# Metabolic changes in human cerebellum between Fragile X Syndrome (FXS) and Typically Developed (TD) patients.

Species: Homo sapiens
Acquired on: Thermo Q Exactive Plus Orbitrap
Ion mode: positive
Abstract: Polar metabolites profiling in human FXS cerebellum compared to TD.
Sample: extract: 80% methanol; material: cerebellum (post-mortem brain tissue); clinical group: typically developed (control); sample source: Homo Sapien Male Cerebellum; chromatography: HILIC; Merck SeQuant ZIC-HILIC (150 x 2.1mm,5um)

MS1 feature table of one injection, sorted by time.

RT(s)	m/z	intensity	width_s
659	112.018	2.3e4	15
660	263.087	3.2e5	12
660	621.441	1.4e5	35
660	766.853	1.2e5	34
660	285.069	7.3e4	13
660	621.569	7.2e4	23
660	134.081	6.1e4	22
660	664.607	5.3e4	10
660	258.279	2.3e4	29
660	536.165	2.2e4	10
662	828.255	1.1e5	13
662	710.507	7.3e4	19
662	660.915	4.4e4	23
662	841.864	3.6e4	10
662	219.170	3.2e4	9
662	578.301	3.1e4	15
662	157.097	2.8e4	10
662	270.148	2.7e4	16
662	174.112	2.6e4	15
662	301.043	2.5e4	7
662	125.082	2.4e4	45
662	171.157	2.4e4	12
662	184.170	1.9e4	7
663	621.193	6.7e4	22
663	245.077	4.5e4	10
663	678.922	3.8e4	20
663	143.082	3.4e4	48
663	126.092	3.2e4	149
663	685.202	2.9e4	9
663	136.112	2.9e4	25
663	124.041	2.2e4	7
663	164.092	2.2e4	7
665	444.031	9.5e4	20
665	830.422	6.0e4	26
665	279.969	3.4e4	9
665	388.181	3.1e4	6
665	117.066	2.8e4	51
665	188.116	2.6e4	9
665	136.062	2.5e4	23
665	219.174	2.4e4	19
665	192.138	2.2e4	25
666	249.072	2.0e5	12
666	142.939	1.3e5	12
666	828.423	9.3e4	29
666	236.948	8.2e4	12
666	277.974	6.5e4	12
666	124.087	4.4e4	26
666	679.066	4.1e4	26
666	346.018	3.9e4	6
666	238.943	3.1e4	7
666	255.195	2.3e4	18
666	134.118	2.2e4	19
666	400.306	2.0e4	15
666	212.109	2.0e4	18
667	166.014	7.8e4	12
667	164.921	4.2e4	12
667	180.894	4.0e4	12
667	271.053	3.8e4	12
667	158.913	3.7e4	10
667	73.077	3.3e4	63
667	258.929	3.3e4	12
667	188.092	3.2e4	54
667	489.361	3.1e4	70
667	211.169	2.3e4	38
669	621.318	1.1e5	29
669	100.040	2.6e4	25
669	285.181	2.5e4	12
670	988.760	4.0e4	10
670	260.148	2.9e4	15
670	185.117	2.6e4	22
670	284.961	2.2e4	13
672	988.644	6.4e4	10
672	214.971	4.5e4	250
672	87.045	3.3e4	93
672	760.220	2.6e4	13
672	262.907	2.6e4	13
672	183.149	2.4e4	13
673	660.772	7.1e4	6
673	660.628	4.3e4	31
673	203.007	3.7e4	71
673	260.934	2.3e4	10
673	201.976	2.1e4	9
673	258.206	2.1e4	12
675	180.904	4.3e4	71
675	137.946	2.9e4	76
675	139.075	2.8e4	57
675	102.055	2.0e4	7
676	710.077	1.7e5	32
676	295.059	4.5e4	10
676	830.505	3.0e4	16
678	115.087	2.2e5	6
678	627.200	7.9e4	13
678	290.269	2.9e4	9
679	621.193	4.4e4	18
679	341.003	3.0e4	15
679	96.064	2.3e4	13
679	188.176	2.2e4	10
681	124.087	4.9e4	20
681	166.123	2.8e4	44
681	234.939	2.0e4	10
681	680.480	2.0e4	28
682	115.954	3.4e4	88
682	164.107	2.8e4	44
682	209.154	2.7e4	31
682	150.991	2.5e4	19
682	107.050	2.3e4	18
682	182.190	2.2e4	19
682	213.149	2.0e4	15
684	766.775	4.7e4	12
684	606.084	3.9e4	10
684	400.306	2.7e4	18
684	258.170	2.6e4	12
684	294.227	2.3e4	10
684	685.202	2.2e4	18
685	156.158	2.9e4	22
685	532.439	2.4e4	9
685	235.080	2.1e4	12
685	143.118	1.9e4	19
686	308.976	4.3e4	26
686	78.956	3.7e4	79
686	145.027	3.4e4	16
686	147.055	2.8e4	118
686	173.165	2.7e4	47
686	288.989	2.6e4	15
686	138.055	2.0e4	23
688	230.043	1.7e5	19
688	185.129	3.9e4	36
688	157.097	3.4e4	28
688	231.005	3.0e4	22
688	195.138	2.6e4	49
688	270.148	2.6e4	16
688	112.018	2.5e4	18
688	364.121	2.4e4	7
688	183.149	2.2e4	13
688	187.097	2.0e4	15
689	344.185	2.4e5	12
689	155.079	1.7e5	16
689	229.009	7.0e4	23
689	232.039	6.1e4	17
689	321.107	5.8e4	13
689	286.994	5.3e4	23
689	171.053	5.3e4	13
689	185.117	3.0e4	26
689	182.165	2.6e4	22
689	227.164	2.4e4	16
689	136.112	2.3e4	23
689	226.180	2.1e4	15
689	297.020	2.0e4	13
691	70.066	2.4e5	22
691	177.061	1.5e5	17
691	186.054	6.8e4	17
691	369.249	4.4e4	17
691	275.038	3.9e4	17
691	231.041	3.2e4	12
691	182.009	3.1e4	74
691	174.112	2.4e4	9
691	323.102	2.4e4	9
691	153.102	2.2e4	9
691	169.017	2.1e4	9
691	98.060	1.7e4	16
692	134.094	4.0e4	17
692	343.089	3.9e4	7
692	193.035	3.9e4	13
692	218.150	3.8e4	15
692	74.100	3.5e4	17
692	199.133	2.9e4	50
692	196.093	2.5e4	10
692	239.128	2.3e4	17
692	190.050	2.3e4	16
694	134.081	5.9e4	9
694	188.049	3.1e4	13
694	181.122	2.7e4	13
694	143.154	2.7e4	23
694	94.066	2.6e4	51
694	154.123	2.5e4	29
694	105.074	2.3e4	29
695	114.055	3.3e4	58
695	171.157	2.8e4	39
695	211.169	2.3e4	19
695	239.106	2.3e4	16
697	133.102	4.3e4	19
697	135.102	4.2e4	28
697	234.185	3.3e4	124
697	250.927	3.2e4	77
697	149.096	2.9e4	42
698	180.102	3.5e4	74
698	192.138	2.4e4	52
700	766.853	4.9e4	9
700	827.920	3.4e4	13
700	140.082	2.8e4	64
700	159.149	2.7e4	22
700	285.181	2.5e4	16
700	229.236	2.2e4	7
700	256.176	2.1e4	15
701	357.249	5.7e4	23
701	142.098	2.7e4	17
701	353.207	2.2e4	13
702	134.081	6.4e4	22
702	988.585	4.6e4	26
702	988.761	4.4e4	19
